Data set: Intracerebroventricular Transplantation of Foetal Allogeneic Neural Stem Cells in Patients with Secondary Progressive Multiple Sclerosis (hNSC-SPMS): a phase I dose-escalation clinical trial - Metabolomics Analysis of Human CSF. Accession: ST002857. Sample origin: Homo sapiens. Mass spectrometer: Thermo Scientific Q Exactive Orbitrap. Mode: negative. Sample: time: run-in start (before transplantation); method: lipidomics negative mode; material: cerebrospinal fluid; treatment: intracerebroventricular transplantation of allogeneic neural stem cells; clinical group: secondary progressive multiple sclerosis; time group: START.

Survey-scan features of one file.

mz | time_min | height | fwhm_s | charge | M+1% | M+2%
270.979 | 4.80 | 6.8e3 | 11 | - | - | -
267.197 | 4.80 | 5.7e3 | 9 | - | - | -
182.861 | 4.80 | 5.3e3 | 2 | - | - | -
247.018 | 4.81 | 2.0e4 | 10 | - | - | -
222.684 | 4.81 | 1.5e4 | 4 | - | - | -
331.959 | 4.81 | 8.1e3 | 7 | - | - | -
181.009 | 4.81 | 7.9e3 | 11 | - | - | -
247.054 | 4.81 | 7.7e3 | 4 | - | - | -
674.129 | 4.81 | 7.1e3 | 4 | - | - | -
167.044 | 4.81 | 7.1e3 | 3 | - | - | -
225.149 | 4.81 | 7.1e3 | 10 | - | - | -
491.090 | 4.81 | 6.9e3 | 4 | - | - | -
130.086 | 4.81 | 6.9e3 | 6 | - | - | -
165.019 | 4.81 | 6.8e3 | 5 | - | - | -
207.088 | 4.81 | 5.9e3 | 2 | - | - | -
298.247 | 4.81 | 5.5e3 | 4 | - | - | -
671.100 | 4.82 | 4.2e4 | 8 | - | - | -
449.044 | 4.82 | 2.3e4 | 7 | 1 | 39 | -
449.098 | 4.82 | 1.7e4 | 12 | - | - | -
582.105 | 4.82 | 1.5e4 | 7 | 1 | 57 | -
411.024 | 4.82 | 1.2e4 | 14 | - | - | -
352.982 | 4.82 | 9.9e3 | 9 | - | - | -
314.969 | 4.82 | 7.7e3 | 5 | - | - | -
139.075 | 4.82 | 7.0e3 | 3 | - | - | -
281.187 | 4.82 | 6.1e3 | 8 | - | - | -
169.123 | 4.82 | 5.9e3 | 6 | - | - | -
221.049 | 4.82 | 5.9e3 | 4 | - | - | -
415.093 | 4.82 | 5.5e3 | 4 | - | - | -
159.945 | 4.82 | 5.2e3 | 2 | - | - | -
672.101 | 4.82 | 3.3e4 | 7 | 1 | 70 | 30
581.105 | 4.82 | 2.3e4 | 11 | - | - | -
392.074 | 4.82 | 1.2e4 | 13 | - | - | -
431.033 | 4.82 | 9.9e3 | 11 | - | - | -
525.134 | 4.82 | 7.7e3 | 9 | - | - | -
297.182 | 4.82 | 5.6e3 | 3 | - | - | -
524.081 | 4.83 | 2.1e4 | 6 | - | - | -
611.133 | 4.83 | 1.4e4 | 5 | 1 | 56 | -
449.062 | 4.83 | 8.5e3 | 7 | - | - | -
574.994 | 4.83 | 7.2e3 | 5 | - | - | -
238.145 | 4.83 | 6.5e3 | 8 | - | - | -
267.233 | 4.83 | 6.5e3 | 8 | - | - | -
317.072 | 4.83 | 6.4e3 | 5 | - | - | -
242.039 | 4.83 | 6.1e3 | 4 | - | - | -
300.044 | 4.84 | 1.1e4 | 23 | - | - | -
283.228 | 4.84 | 9.8e3 | 9 | - | - | -
390.295 | 4.84 | 9.5e3 | 8 | - | - | -
256.866 | 4.84 | 7.2e3 | 7 | - | - | -
301.006 | 4.84 | 8.0e3 | 10 | - | - | -
157.035 | 4.84 | 6.0e3 | 5 | - | - | -
134.046 | 4.86 | 1.0e4 | 12 | - | - | -
212.849 | 4.86 | 5.7e3 | 4 | - | - | -
201.113 | 4.86 | 8.4e3 | 9 | - | - | -
221.067 | 4.86 | 7.8e3 | 10 | - | - | -
176.858 | 4.86 | 6.5e3 | 7 | - | - | -
505.052 | 4.87 | 7.2e3 | 3 | - | - | -
743.194 | 4.87 | 7.1e3 | 4 | - | - | -
176.895 | 4.88 | 5.4e3 | 4 | - | - | -
359.048 | 4.89 | 6.4e3 | 3 | - | - | -
196.901 | 4.90 | 9.4e3 | 13 | - | - | -
247.054 | 4.91 | 6.3e3 | 3 | - | - | -
161.913 | 4.91 | 5.3e3 | 4 | - | - | -
264.182 | 4.93 | 7.5e3 | 11 | - | - | -
191.118 | 4.93 | 6.6e3 | 5 | - | - | -
346.056 | 4.94 | 8.6e3 | 2 | - | - | -
334.897 | 4.94 | 6.8e3 | 7 | - | - | -
196.134 | 4.94 | 6.8e3 | 2 | - | - | -
270.182 | 4.95 | 4.9e3 | 4 | - | - | -
184.134 | 4.97 | 6.9e3 | 5 | - | - | -
266.862 | 4.97 | 6.2e3 | 5 | - | - | -
